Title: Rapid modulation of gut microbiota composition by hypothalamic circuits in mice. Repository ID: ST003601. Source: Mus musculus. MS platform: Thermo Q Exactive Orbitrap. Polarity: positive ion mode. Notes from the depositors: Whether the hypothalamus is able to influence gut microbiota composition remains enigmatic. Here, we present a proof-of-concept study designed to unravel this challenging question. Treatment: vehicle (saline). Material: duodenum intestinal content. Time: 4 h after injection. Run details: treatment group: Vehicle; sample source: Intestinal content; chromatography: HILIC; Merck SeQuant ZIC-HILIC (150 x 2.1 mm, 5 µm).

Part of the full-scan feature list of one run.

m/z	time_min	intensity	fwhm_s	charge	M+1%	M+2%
67.042	10.47	6.9e5	19	-	-	-
74.060	10.47	6.9e5	28	-	-	-
138.116	10.47	6.3e5	32	-	-	-
112.076	10.47	5.1e5	29	-	-	-
357.249	10.47	4.4e5	13	-	-	-
66.034	10.47	3.7e5	472	-	-	-
259.092	10.47	3.6e5	13	-	-	-
60.081	10.47	3.2e5	26	-	-	-
88.112	10.47	3.2e5	22	-	-	-
104.053	10.47	3.2e5	16	-	-	-
142.123	10.47	3.0e5	25	-	-	-
575.283	10.47	2.8e5	16	-	-	-
123.097	10.47	2.7e5	29	-	-	-
96.044	10.47	2.5e5	16	-	-	-
129.105	10.47	2.4e5	22	-	-	-
357.213	10.47	2.4e5	13	-	-	-
172.133	10.47	2.3e5	25	-	-	-
154.086	10.47	2.1e5	28	-	-	-
152.065	10.47	1.9e5	45	-	-	-
440.337	10.47	1.8e5	83	-	-	-
73.084	10.47	1.7e5	28	-	-	-
195.123	10.47	1.6e5	25	-	-	-
67.029	10.47	1.5e5	29	-	-	-
127.039	10.47	1.3e5	22	-	-	-
130.123	10.47	1.3e5	51	-	-	-
155.069	10.47	1.2e5	22	-	-	-
306.279	10.47	1.2e5	41	-	-	-
190.089	10.47	1.0e5	19	-	-	-
144.081	10.47	9.3e4	51	-	-	-
100.112	10.47	9.2e4	29	-	-	-
60.080	10.47	9.1e4	19	-	-	-
142.110	10.47	8.9e4	16	-	-	-
216.123	10.52	1.5e6	22	1	14	-
130.159	10.52	1.2e6	607	1	10	-
144.065	10.52	1.0e6	16	-	-	-
103.039	10.52	6.2e5	19	-	-	-
83.058	10.52	5.7e5	22	-	-	-
152.054	10.52	4.9e5	50	-	-	-
156.102	10.52	4.1e5	16	-	-	-
184.133	10.52	3.5e5	29	-	-	-
203.139	10.52	3.4e5	13	-	-	-
148.097	10.52	2.8e5	25	-	-	-
221.134	10.52	2.8e5	16	-	-	-
758.569	10.52	2.7e5	32	-	-	-
232.154	10.52	2.6e5	51	-	-	-
214.144	10.52	2.6e5	38	-	-	-
142.086	10.52	2.6e5	32	-	-	-
120.056	10.52	2.6e5	347	-	-	-
180.101	10.52	2.3e5	19	-	-	-
194.118	10.52	2.3e5	32	-	-	-
200.128	10.52	2.2e5	32	-	-	-
202.090	10.52	2.2e5	29	-	-	-
213.123	10.52	1.9e5	16	-	-	-
230.117	10.52	1.7e5	38	-	-	-
153.066	10.52	1.5e5	29	-	-	-
176.128	10.52	1.4e5	32	-	-	-
85.028	10.52	1.4e5	16	-	-	-
145.134	10.52	1.1e5	22	-	-	-
357.355	10.52	1.0e5	22	-	-	-
441.340	10.52	9.9e4	25	-	-	-
109.076	10.52	9.8e4	16	-	-	-
214.089	10.52	9.4e4	41	-	-	-
140.082	10.52	8.9e4	54	-	-	-
140.070	10.52	8.6e4	45	-	-	-
116.096	10.52	8.5e4	13	-	-	-
102.128	10.52	8.3e4	38	-	-	-
162.168	10.58	1.1e6	19	-	-	-
137.046	10.58	7.5e5	160	-	-	-
146.980	10.58	4.9e5	124	-	-	-
117.102	10.58	3.7e5	13	-	-	-
162.136	10.58	2.6e5	16	-	-	-
276.155	10.58	2.1e5	16	-	-	-
106.053	10.58	1.5e5	41	-	-	-
331.197	10.58	1.4e5	35	-	-	-
196.133	10.58	1.4e5	35	-	-	-
521.512	10.58	1.4e5	80	-	-	-
123.085	10.58	1.2e5	54	-	-	-
220.118	10.58	1.1e5	25	-	-	-
236.092	10.58	9.1e4	39	-	-	-
92.037	10.58	7.9e4	35	-	-	-
348.310	10.58	7.4e4	19	-	-	-
74.096	10.63	1.5e6	22	-	-	-
219.134	10.63	4.1e5	25	-	-	-
219.027	10.63	1.2e5	16	-	-	-
155.118	10.63	1.2e5	38	-	-	-
107.060	10.63	8.0e4	26	-	-	-
284.029	10.68	4.7e5	10	-	-	-
114.893	10.68	1.4e5	13	-	-	-
189.017	10.68	1.2e5	16	-	-	-
519.257	10.68	8.4e4	16	-	-	-
358.834	10.68	6.6e4	16	-	-	-
542.732	10.74	1.2e6	16	-	-	-
376.806	10.74	1.1e6	16	-	-	-
460.768	10.74	8.9e5	16	-	-	-
544.730	10.74	5.9e5	16	-	-	-
626.693	10.74	5.7e5	13	-	-	-
112.896	10.74	5.0e5	19	-	-	-
210.882	10.74	4.3e5	16	-	-	-
628.691	10.74	3.5e5	13	-	-	-
220.901	10.74	3.4e5	13	-	-	-
126.921	10.74	3.3e5	16	-	-	-
294.843	10.74	3.3e5	16	-	-	-
136.940	10.74	2.3e5	16	-	-	-
121.016	10.74	2.2e5	19	-	-	-
712.652	10.74	2.1e5	13	-	-	-
794.615	10.74	1.7e5	13	-	-	-
274.873	10.74	1.7e5	19	-	-	-
462.766	10.74	1.7e5	13	-	-	-
280.818	10.74	1.4e5	16	-	-	-
106.951	10.74	1.3e5	22	-	-	-
140.047	10.74	1.3e5	13	-	-	-
82.985	10.74	1.1e5	16	-	-	-
282.816	10.74	1.0e5	16	-	-	-
82.008	10.74	6.6e4	16	-	-	-
81.968	10.74	5.8e4	13	-	-	-
187.108	10.79	9.0e5	13	-	-	-
122.928	10.79	2.6e5	16	-	-	-
710.654	10.79	2.5e5	13	-	-	-
232.118	10.79	7.0e4	22	-	-	-
143.118	10.79	6.3e4	26	-	-	-
250.110	10.79	5.0e4	22	-	-	-
267.110	10.84	5.0e5	13	-	-	-
190.912	10.84	2.3e5	19	-	-	-
176.092	10.84	1.2e5	23	-	-	-
152.071	10.89	4.8e5	13	-	-	-
147.078	10.89	3.9e5	23	-	-	-
306.166	10.89	1.2e5	13	-	-	-
310.176	10.95	9.1e5	16	1	20	-
157.097	10.95	8.5e5	13	-	-	-
189.123	10.95	7.5e5	13	-	-	-
148.004	10.95	7.1e5	10	-	-	-
86.060	10.95	6.5e5	39	-	-	-
146.165	10.95	2.4e5	42	-	-	-
132.098	10.95	2.3e5	42	-	-	-
218.139	10.95	1.5e5	58	-	-	-
69.045	10.95	1.3e5	19	-	-	-
152.082	10.95	1.1e5	45	-	-	-
189.052	10.95	1.1e5	29	-	-	-
232.100	10.95	9.9e4	16	-	-	-
93.045	10.95	9.0e4	51	-	-	-
130.109	10.95	8.0e4	13	-	-	-
220.118	10.95	7.6e4	13	-	-	-
124.076	10.95	6.4e4	26	-	-	-
74.096	11.00	1.4e6	13	-	-	-
70.065	11.00	7.2e5	19	-	-	-
105.042	11.00	5.8e5	13	-	-	-
121.065	11.00	4.9e5	26	-	-	-
142.123	11.00	4.7e5	35	-	-	-
198.087	11.00	4.4e5	19	-	-	-
160.079	11.00	3.1e5	39	-	-	-
188.103	11.00	2.7e5	13	-	-	-
126.091	11.00	2.0e5	19	-	-	-
169.097	11.00	8.1e4	19	-	-	-
174.076	11.00	5.2e4	16	-	-	-
146.092	11.00	5.0e4	19	-	-	-
360.150	11.06	1.4e6	13	-	-	-
180.087	11.06	1.3e6	48	-	-	-
147.113	11.06	1.2e6	13	-	-	-
176.107	11.06	3.8e5	39	-	-	-
125.076	11.06	2.2e5	10	-	-	-
616.308	11.06	1.7e5	26	-	-	-
347.192	11.06	1.5e5	16	-	-	-
145.049	11.06	1.5e5	19	-	-	-
157.108	11.06	1.1e5	13	-	-	-
126.055	11.11	1.5e6	58	-	-	-
365.105	11.11	1.4e6	13	-	-	-
72.081	11.11	1.2e6	32	-	-	-
117.074	11.11	1.2e6	42	-	-	-
213.123	11.11	1.1e6	16	-	-	-
381.079	11.11	1.1e6	10	-	-	-
245.186	11.11	9.0e5	13	-	-	-
215.139	11.11	4.3e5	48	-	-	-
485.272	11.11	2.9e5	13	-	-	-
192.102	11.11	2.8e5	39	-	-	-
203.139	11.11	2.2e5	32	-	-	-
139.086	11.11	2.2e5	48	-	-	-
131.090	11.11	2.0e5	35	-	-	-
160.076	11.11	1.0e5	26	-	-	-
102.055	11.17	1.5e6	19	-	-	-
217.118	11.17	1.0e6	10	-	-	-
145.097	11.17	7.3e5	16	-	-	-
89.071	11.17	7.1e5	13	-	-	-
75.057	11.17	6.1e5	16	-	-	-
75.063	11.17	4.5e5	13	-	-	-
93.059	11.17	3.3e5	16	-	-	-
107.065	11.17	2.4e5	16	-	-	-
124.073	11.17	2.3e5	19	-	-	-
758.569	11.17	2.0e5	29	1	57	-
97.076	11.17	2.0e5	29	-	-	-
149.071	11.17	1.8e5	51	-	-	-
132.035	11.22	1.4e6	10	-	-	-
111.092	11.22	8.4e5	16	-	-	-
127.087	11.22	4.3e5	32	-	-	-
201.123	11.22	3.8e5	22	-	-	-
158.118	11.22	2.9e5	29	-	-	-
141.102	11.22	2.1e5	26	-	-	-
108.057	11.22	2.0e5	48	-	-	-
172.031	11.22	1.8e5	16	-	-	-
80.050	11.22	1.7e5	199	-	-	-
206.102	11.22	1.4e5	19	-	-	-
165.095	11.22	1.4e5	35	-	-	-
145.133	11.22	1.4e5	35	-	-	-
181.090	11.22	1.1e5	42	-	-	-
181.097	11.22	1.0e5	103	-	-	-
185.092	11.22	9.9e4	93	-	-	-
184.986	11.22	9.5e4	39	-	-	-
502.498	11.22	7.2e4	51	-	-	-
80.037	11.22	6.1e4	361	-	-	-
121.065	11.27	7.3e5	16	-	-	-
90.078	11.27	7.2e5	13	-	-	-
285.128	11.27	5.8e5	13	-	-	-
115.050	11.27	2.7e5	10	-	-	-
199.108	11.27	2.6e5	58	-	-	-
329.324	11.27	2.3e5	16	-	-	-
172.097	11.27	2.3e5	26	-	-	-
183.113	11.27	1.9e5	26	-	-	-
188.092	11.27	1.5e5	51	-	-	-
106.052	11.27	1.1e5	22	-	-	-
111.044	11.32	1.5e6	77	1	9	-
175.108	11.32	1.0e6	13	-	-	-
249.155	11.32	6.6e5	16	-	-	-
67.042	11.32	5.4e5	145	-	-	-
165.089	11.32	2.1e5	39	-	-	-
151.087	11.32	1.9e5	26	-	-	-
83.081	11.32	1.9e5	58	-	-	-
243.170	11.32	1.8e5	22	-	-	-
374.203	11.32	1.7e5	22	-	-	-
215.103	11.32	1.3e5	71	-	-	-
90.049	11.32	1.3e5	19	-	-	-
227.139	11.32	9.9e4	22	-	-	-
85.067	11.32	9.9e4	55	-	-	-
144.982	11.38	1.1e6	48	-	-	-
190.107	11.38	7.3e5	16	-	-	-
83.058	11.38	5.1e5	32	-	-	-
76.039	11.38	5.0e5	45	-	-	-
96.064	11.38	4.9e5	508	-	-	-
182.985	11.38	4.7e5	32	-	-	-
205.118	11.38	3.3e5	19	-	-	-
245.135	11.38	3.0e5	19	-	-	-
204.134	11.38	2.1e5	42	-	-	-
114.055	11.38	2.0e5	35	-	-	-
197.129	11.38	1.9e5	39	-	-	-
120.102	11.38	1.8e5	29	-	-	-
160.097	11.38	1.5e5	35	-	-	-
354.336	11.38	1.4e5	68	-	-	-
374.326	11.38	8.8e4	51	-	-	-
75.100	11.38	8.6e4	70	-	-	-
121.065	11.43	5.8e5	19	-	-	-
112.023	11.43	5.7e5	10	-	-	-
125.107	11.43	3.3e5	35	-	-	-
188.128	11.43	3.3e5	16	-	-	-
75.057	11.43	2.1e5	19	-	-	-
124.059	11.43	1.5e5	10	-	-	-
146.060	11.43	1.2e5	19	-	-	-
191.118	11.43	1.1e5	29	-	-	-
126.091	11.43	1.1e5	58	-	-	-
107.060	11.43	6.1e4	168	-	-	-
173.092	11.49	8.4e5	13	-	-	-
84.044	11.49	2.2e5	123	-	-	-
118.061	11.54	1.4e6	10	-	-	-
156.964	11.54	1.9e5	16	-	-	-
510.012	11.59	1.1e6	10	-	-	-
105.045	11.59	9.5e5	13	-	-	-
134.019	11.59	6.1e5	16	-	-	-
158.971	11.59	4.6e5	13	-	-	-
266.109	11.59	3.0e5	23	-	-	-
135.003	11.59	2.3e5	23	-	-	-
158.956	11.59	2.1e5	16	-	-	-
202.006	11.59	1.6e5	10	-	-	-
64.018	11.65	1.3e6	13	-	-	-
376.942	11.65	1.2e6	13	-	-	-
129.066	11.65	1.1e6	13	-	-	-
106.039	11.65	1.1e6	16	-	-	-
444.929	11.65	1.0e6	13	-	-	-
65.013	11.65	8.1e5	16	-	-	-
512.917	11.65	6.0e5	13	-	-	-
64.019	11.65	5.7e5	13	-	-	-
392.034	11.65	4.6e5	16	-	-	-
64.002	11.65	4.6e5	19	-	-	-
370.052	11.65	4.5e5	16	-	-	-
146.019	11.65	4.0e5	13	-	-	-
90.973	11.65	4.0e5	13	-	-	-
460.022	11.65	2.6e5	10	-	-	-
91.000	11.65	2.5e5	16	-	-	-
216.923	11.65	1.8e5	16	-	-	-
90.971	11.65	1.4e5	13	-	-	-
217.105	11.65	1.3e5	29	-	-	-
377.266	11.65	9.5e4	19	-	-	-
349.074	11.65	7.9e4	48	-	-	-
432.280	11.65	5.9e4	94	-	-	-
501.080	11.70	1.2e6	13	-	-	-
365.105	11.70	9.9e5	16	-	-	-
569.068	11.70	9.6e5	13	-	-	-
455.075	11.70	8.2e5	13	-	-	-
105.039	11.70	7.5e5	16	-	-	-
637.055	11.70	6.4e5	13	-	-	-
90.980	11.70	3.3e5	16	-	-	-
105.037	11.70	3.2e5	16	-	-	-
82.026	11.70	2.5e5	19	-	-	-
90.953	11.70	1.7e5	19	-	-	-
360.150	11.70	1.5e5	26	-	-	-
231.170	11.75	9.5e5	16	-	-	-
252.078	11.75	5.5e5	13	-	-	-
132.113	11.75	4.8e5	13	-	-	-
243.942	11.75	1.0e5	23	-	-	-
121.974	11.75	6.2e4	23	-	-	-
230.096	11.81	9.5e5	13	-	-	-
175.954	11.81	1.1e5	26	-	-	-
169.058	11.86	4.8e5	13	-	-	-
171.076	11.86	2.1e5	10	-	-	-
325.043	11.86	1.5e5	13	-	-	-
105.074	11.86	1.3e5	48	-	-	-
132.096	11.86	9.3e4	22	-	-	-
142.117	11.86	8.2e4	129	-	-	-
178.993	11.86	7.4e4	23	-	-	-
117.102	11.86	7.3e4	132	-	-	-
348.311	11.86	6.8e4	77	-	-	-
178.071	11.86	4.0e4	19	-	-	-
236.149	11.91	1.4e6	13	-	-	-
117.066	11.91	8.2e5	13	-	-	-
72.081	11.91	8.2e5	29	-	-	-
77.043	11.91	7.8e5	16	1	7	-
121.065	11.91	4.2e5	19	-	-	-
140.068	11.91	3.4e5	52	-	-	-
98.060	11.91	3.2e5	81	-	-	-
81.034	11.91	2.3e5	39	-	-	-
76.042	11.91	2.2e5	13	-	-	-
129.055	11.91	2.1e5	48	-	-	-
173.078	11.91	1.8e5	90	-	-	-
78.044	11.91	1.6e5	13	-	-	-
146.165	11.91	1.6e5	48	-	-	-
77.036	11.91	1.6e5	16	-	-	-
81.042	11.91	1.4e5	48	-	-	-
167.118	11.91	6.1e4	51	-	-	-
81.064	11.91	5.7e4	61	-	-	-
841.419	11.91	5.6e4	13	-	-	-
133.076	11.91	4.9e4	48	-	-	-
87.100	11.91	4.4e4	29	-	-	-
191.103	11.97	3.2e5	16	-	-	-
115.050	11.97	1.9e5	39	-	-	-
175.107	11.97	9.6e4	32	-	-	-
124.087	11.97	5.5e4	97	-	-	-
145.061	11.97	5.1e4	26	-	-	-
177.025	12.02	9.3e5	13	-	-	-
150.014	12.02	8.7e5	10	-	-	-
348.070	12.02	6.6e5	45	-	-	-
123.092	12.02	5.5e5	26	-	-	-
188.035	12.02	4.2e5	13	-	-	-
60.045	12.02	3.0e5	360	-	-	-
109.076	12.02	1.9e5	32	-	-	-
87.055	12.02	1.6e5	19	-	-	-
217.155	12.02	1.3e5	16	-	-	-
82.053	12.02	8.4e4	106	-	-	-
147.092	12.02	7.6e4	64	-	-	-
86.024	12.02	4.7e4	87	-	-	-
441.340	12.02	4.1e4	35	-	-	-
100.076	12.07	1.5e6	87	-	-	-
121.065	12.07	1.3e6	16	1	6	-
136.062	12.07	1.0e6	202	-	-	-
173.021	12.07	9.3e5	16	-	-	-
170.092	12.07	5.6e5	32	1	8	-
216.985	12.07	4.9e5	13	-	-	-
88.039	12.07	4.9e5	26	-	-	-
372.311	12.07	4.7e5	139	1	24	-
110.059	12.07	4.6e5	45	-	-	-
203.103	12.07	4.4e5	10	-	-	-
177.102	12.07	4.1e5	45	-	-	-
135.092	12.07	3.8e5	26	-	-	-
160.076	12.07	2.9e5	13	-	-	-
143.082	12.07	2.7e5	45	-	-	-
195.003	12.07	2.4e5	10	-	-	-
190.048	12.07	2.4e5	10	-	-	-
367.143	12.07	2.4e5	10	-	-	-
83.049	12.07	2.2e5	19	-	-	-
170.081	12.07	2.1e5	74	-	-	-
174.076	12.07	2.1e5	13	-	-	-
157.097	12.07	2.1e5	45	-	-	-
140.071	12.07	1.9e5	48	-	-	-
155.081	12.07	1.8e5	77	-	-	-
144.081	12.07	1.7e5	35	-	-	-
131.118	12.07	1.6e5	65	-	-	-
165.102	12.07	1.5e5	45	-	-	-
153.066	12.07	1.4e5	103	-	-	-
152.022	12.07	1.4e5	42	-	-	-
132.107	12.07	1.4e5	16	-	-	-
90.058	12.07	1.3e5	35	-	-	-
146.118	12.07	1.3e5	148	-	-	-
153.102	12.07	1.3e5	71	-	-	-
132.097	12.07	1.3e5	29	-	-	-
137.107	12.07	1.3e5	35	-	-	-
158.081	12.07	1.2e5	74	-	-	-
180.102	12.07	1.2e5	35	-	-	-
190.119	12.07	1.1e5	10	-	-	-
119.082	12.07	1.1e5	19	-	-	-
161.107	12.07	1.1e5	32	-	-	-
179.118	12.07	9.9e4	35	-	-	-
195.113	12.07	9.8e4	68	-	-	-
142.061	12.07	9.7e4	26	-	-	-
130.123	12.07	9.2e4	55	-	-	-
122.063	12.07	9.1e4	23	-	-	-
